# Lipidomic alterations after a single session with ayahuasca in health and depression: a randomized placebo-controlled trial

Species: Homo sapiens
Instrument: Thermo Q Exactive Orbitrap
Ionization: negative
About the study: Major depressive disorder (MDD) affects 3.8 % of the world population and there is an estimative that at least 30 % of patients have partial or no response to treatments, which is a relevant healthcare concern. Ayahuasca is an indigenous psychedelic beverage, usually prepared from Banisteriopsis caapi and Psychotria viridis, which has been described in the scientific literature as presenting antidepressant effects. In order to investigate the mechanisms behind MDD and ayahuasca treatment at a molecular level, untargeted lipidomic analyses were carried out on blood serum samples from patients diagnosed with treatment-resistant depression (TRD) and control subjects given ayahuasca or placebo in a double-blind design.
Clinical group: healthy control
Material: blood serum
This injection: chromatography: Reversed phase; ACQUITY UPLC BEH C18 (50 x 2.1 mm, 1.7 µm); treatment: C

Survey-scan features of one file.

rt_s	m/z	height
417	259.119	6.9e4
419	276.931	8.0e4
419	251.148	7.8e4
419	140.986	7.4e4
419	140.972	1.3e5
419	300.263	8.9e4
419	445.243	7.5e4
419	123.056	7.3e4
419	229.108	7.2e4
420	344.999	9.3e4
420	356.977	8.9e4
420	428.915	7.7e4
421	361.012	9.1e4
421	149.009	7.9e4
421	451.875	7.0e4
421	530.302	1.2e5
421	227.129	8.6e4
421	418.913	6.9e4
422	636.349	3.6e5
422	141.011	2.4e5
422	442.866	1.4e5
422	480.310	1.1e5
422	301.078	7.6e4
422	591.280	7.2e4
424	300.081	1.0e5
424	136.863	7.8e4
424	415.233	6.7e4
424	206.980	6.7e4
424	419.328	1.1e5
424	142.910	9.3e4
424	712.335	8.1e4
424	257.240	7.1e4
424	557.355	6.9e4
425	403.307	1.1e5
425	183.033	7.9e4
426	547.311	1.4e5
427	393.278	2.9e5
427	216.989	1.3e5
427	217.090	8.8e4
427	241.181	8.8e4
427	299.150	1.1e5
427	275.026	9.3e4
427	257.103	8.9e4
427	391.315	6.8e4
428	406.936	8.1e4
429	141.011	2.8e5
429	130.992	2.1e5
429	140.973	1.2e5
429	424.856	9.2e4
429	255.124	7.9e4
429	301.077	6.8e4
430	221.066	8.4e4
430	227.092	8.2e4
430	361.187	7.6e4
430	149.009	7.0e4
430	178.095	1.4e5
430	217.017	1.3e5
430	127.076	8.4e4
430	522.239	8.0e4
430	418.913	6.9e4
430	371.171	6.8e4
431	381.032	7.0e4
431	479.323	6.8e4
432	229.144	9.1e4
432	258.916	7.8e4
432	259.119	7.5e4
432	327.254	7.4e4
432	141.026	7.5e4
433	209.004	8.6e4
433	358.951	8.1e4
433	213.015	6.8e4
434	361.012	1.0e5
434	211.931	7.3e4
434	412.874	7.3e4
434	410.163	7.1e4
434	161.045	6.9e4
435	146.960	1.2e5
435	217.020	7.8e4
435	412.950	7.5e4
435	271.119	9.5e4
435	270.252	7.8e4
435	231.087	7.4e4
436	134.865	1.7e5
436	171.020	9.3e4
436	532.982	7.7e4
436	183.005	7.6e4
436	332.884	7.2e4
437	216.920	1.2e5
438	451.875	8.8e4
438	283.191	8.1e4
438	408.870	7.0e4
438	569.222	6.8e4
438	221.999	7.1e4
439	465.342	1.7e5
439	465.334	8.1e4
440	365.888	1.2e5
440	253.144	8.7e4
440	357.192	7.1e4
441	146.960	1.2e5
441	216.916	1.0e5
441	169.017	8.2e4
441	186.158	6.8e4
441	371.171	6.8e4
441	217.086	9.6e4
441	290.906	9.3e4
444	146.972	1.3e5
444	155.108	1.1e5
444	146.960	1.1e5
444	259.155	7.9e4
444	539.346	7.6e4
444	165.041	1.1e5
445	141.011	2.7e5
446	389.182	7.7e4
446	213.077	7.4e4
446	234.929	6.8e4
446	250.981	4.4e5
446	217.088	1.3e5
447	280.974	3.0e5
447	541.323	2.1e5
447	387.203	9.4e4
447	131.061	8.4e4
447	465.038	6.8e4
448	591.279	2.7e5
448	355.011	2.3e5
448	400.306	1.4e5
448	421.300	1.3e5
448	445.257	1.2e5
448	246.994	1.2e5
448	336.951	1.1e5
448	233.978	1.1e5
448	434.932	1.0e5
448	118.041	1.0e5
448	104.332	8.8e4
448	301.010	8.2e4
448	140.986	7.4e4
448	281.974	7.2e4
448	390.295	7.0e4
448	319.033	6.8e4
449	380.032	4.5e5
449	513.303	2.2e5
449	417.548	1.7e5
449	510.329	1.2e5
449	542.300	9.3e4
449	229.045	9.1e4
449	532.982	8.4e4
449	276.931	7.9e4
449	301.078	7.8e4
449	257.240	7.3e4
449	569.222	7.1e4
449	301.166	7.0e4
449	508.356	6.9e4
449	122.033	1.1e5
449	497.315	9.7e4
449	131.071	9.2e4
449	221.066	8.6e4
449	215.165	8.2e4
449	154.951	7.9e4
449	183.005	7.1e4
450	420.297	3.6e5
450	132.868	2.7e5
450	173.118	1.4e5
450	417.089	1.0e5
450	593.277	9.7e4
450	330.947	9.1e4
450	173.045	8.7e4
450	396.983	8.6e4
450	445.243	7.8e4
450	116.921	7.6e4
450	543.230	7.3e4
450	270.252	6.9e4
451	572.804	1.1e5
451	129.019	9.4e4
451	227.092	8.0e4
451	471.263	7.9e4
451	188.972	7.5e4
452	155.005	8.6e4
452	171.066	8.6e4
452	182.989	7.5e4
452	136.863	6.8e4
452	117.056	6.8e4
453	125.900	1.1e5
453	255.960	8.3e4
453	418.913	8.2e4
453	241.181	7.5e4
454	146.971	1.4e5
454	163.040	1.2e5
454	271.228	1.1e5
454	204.026	1.0e5
454	442.980	9.3e4
454	221.999	9.0e4
454	168.030	8.6e4
454	142.910	7.8e4
454	147.970	7.7e4
455	141.011	3.2e5
455	146.960	1.5e5
455	139.076	8.9e4
455	376.891	7.4e4
455	229.108	6.8e4
455	393.905	1.2e5
455	257.176	1.1e5
455	230.028	7.6e4
456	209.004	8.0e4
456	375.166	7.9e4
456	249.149	7.9e4
457	156.951	7.6e4
458	221.067	7.4e4
458	213.077	6.8e4
459	237.950	9.2e4
459	364.928	9.1e4
459	868.607	7.0e4
459	245.103	7.0e4
459	219.999	6.9e4
460	218.963	6.8e4
461	146.972	1.3e5
461	510.329	7.7e4
462	216.916	1.0e5
462	233.978	9.9e4
462	451.875	8.0e4
463	146.960	1.2e5
463	347.878	7.6e4
463	140.986	7.1e4
464	140.972	1.3e5
464	372.865	1.1e5
464	424.856	7.2e4
464	169.123	6.8e4
465	187.134	1.1e5
465	229.108	8.2e4
465	408.870	7.8e4
465	183.005	7.4e4
466	396.146	7.9e4
466	423.384	7.9e4
466	159.976	7.9e4
466	403.197	7.5e4
466	259.155	7.4e4
466	334.993	7.2e4
466	161.045	8.0e4
467	202.029	1.3e5
467	465.352	8.8e4
467	424.178	8.5e4
468	165.041	1.2e5
469	474.853	1.3e5
469	352.949	1.1e5
469	182.989	6.8e4
469	116.080	9.3e4
469	359.208	8.3e4
469	375.203	7.5e4
470	163.040	7.3e4
471	257.240	1.2e5
471	442.866	8.7e4
471	149.061	8.5e4
472	175.097	9.2e4
472	217.108	9.4e4
472	139.023	8.7e4
472	361.187	8.0e4
473	580.362	2.2e5
473	298.156	1.2e5
473	568.226	1.2e5
473	597.255	1.0e5
473	255.124	1.0e5
473	521.278	1.0e5
473	332.884	8.6e4
474	624.236	2.0e5
474	563.274	9.9e4
474	225.113	8.8e4
474	259.119	7.5e4
474	435.861	7.5e4
475	127.076	9.2e4
475	216.916	7.3e4
475	171.066	7.3e4
475	117.056	7.0e4
475	122.033	9.8e4
475	257.103	9.4e4
475	213.015	7.4e4
475	390.295	7.0e4
476	271.228	1.1e5
476	512.838	1.0e5
476	224.023	9.9e4
476	241.181	9.5e4
476	475.254	9.2e4
476	305.160	7.0e4
477	549.259	1.3e5
477	257.140	1.0e5
477	182.989	9.1e4
477	229.144	8.7e4
477	459.261	7.6e4
477	538.999	7.2e4
478	567.224	2.5e5
478	523.235	9.0e4
478	327.145	8.6e4
479	371.208	9.6e4
479	223.027	7.1e4
480	127.997	1.3e5
480	449.099	9.9e4
480	763.587	7.9e4
480	429.212	7.3e4
480	283.191	1.1e5
480	389.181	9.6e4
481	298.247	1.0e5
481	287.045	9.5e4
481	301.166	9.1e4
481	149.009	8.9e4
482	465.263	2.3e5
482	141.062	1.4e5
482	625.237	1.2e5
482	331.176	1.1e5
482	376.891	1.1e5
482	393.171	1.0e5
482	405.213	7.8e4
482	209.004	7.7e4
483	142.012	1.4e5
483	227.129	1.3e5
483	347.172	7.2e4
483	868.607	1.4e5
483	343.176	1.1e5
483	257.240	1.0e5
483	661.550	7.5e4
484	112.002	1.7e5
484	598.219	1.1e5
484	452.073	9.9e4
484	225.113	8.8e4
485	196.994	1.8e5
485	465.032	1.7e5
485	599.215	1.5e5
485	540.347	1.3e5
485	229.108	1.2e5
485	313.129	1.2e5
485	565.268	1.2e5
485	359.208	7.3e4
486	299.150	1.6e5
486	415.233	1.6e5
486	471.262	1.1e5
486	253.144	1.0e5
486	298.156	1.7e5
486	227.165	1.6e5
486	569.222	1.6e5
486	245.997	1.5e5
486	246.994	1.3e5
486	301.077	1.2e5
486	241.145	1.1e5
486	131.061	8.5e4
486	169.123	6.8e4
487	659.550	4.0e5
487	203.983	1.6e5
487	280.236	1.5e5
487	183.033	1.3e5
487	159.976	1.2e5
487	431.228	1.1e5
487	437.025	1.0e5
487	597.255	9.4e4
488	465.575	2.8e5
488	417.340	2.0e5
488	139.076	7.9e4
488	445.243	1.1e5
489	327.254	1.6e5
489	763.588	1.3e5
489	403.233	1.1e5
489	461.240	1.0e5
490	228.045	2.2e5
490	168.030	1.0e5
490	241.181	9.7e4
491	548.257	4.1e5
491	369.301	1.9e5
491	377.003	1.5e5
491	485.213	1.4e5
491	155.108	1.4e5
491	403.197	1.2e5
491	846.616	2.0e5
491	200.174	1.8e5
491	529.269	1.7e5
491	259.155	1.4e5
491	227.092	1.3e5
491	174.962	1.0e5
491	169.017	1.0e5
491	275.026	9.9e4
491	256.946	9.0e4
492	329.161	1.6e5
492	387.203	1.5e5
492	271.119	1.4e5
492	366.270	9.4e4
493	202.030	2.3e5
493	345.155	1.5e5
493	360.977	1.2e5
493	291.007	8.9e4
494	465.042	3.5e5
494	641.260	2.0e5
494	621.299	1.7e5
494	431.227	1.5e5
494	681.578	1.5e5
494	685.600	1.5e5
494	140.973	1.3e5
494	276.943	1.3e5
494	465.431	4.4e5
494	597.218	3.2e5
494	141.011	3.1e5
494	351.221	2.5e5
494	203.030	1.5e5
494	561.452	1.3e5
494	213.015	1.2e5
494	363.202	1.1e5
494	479.287	1.0e5
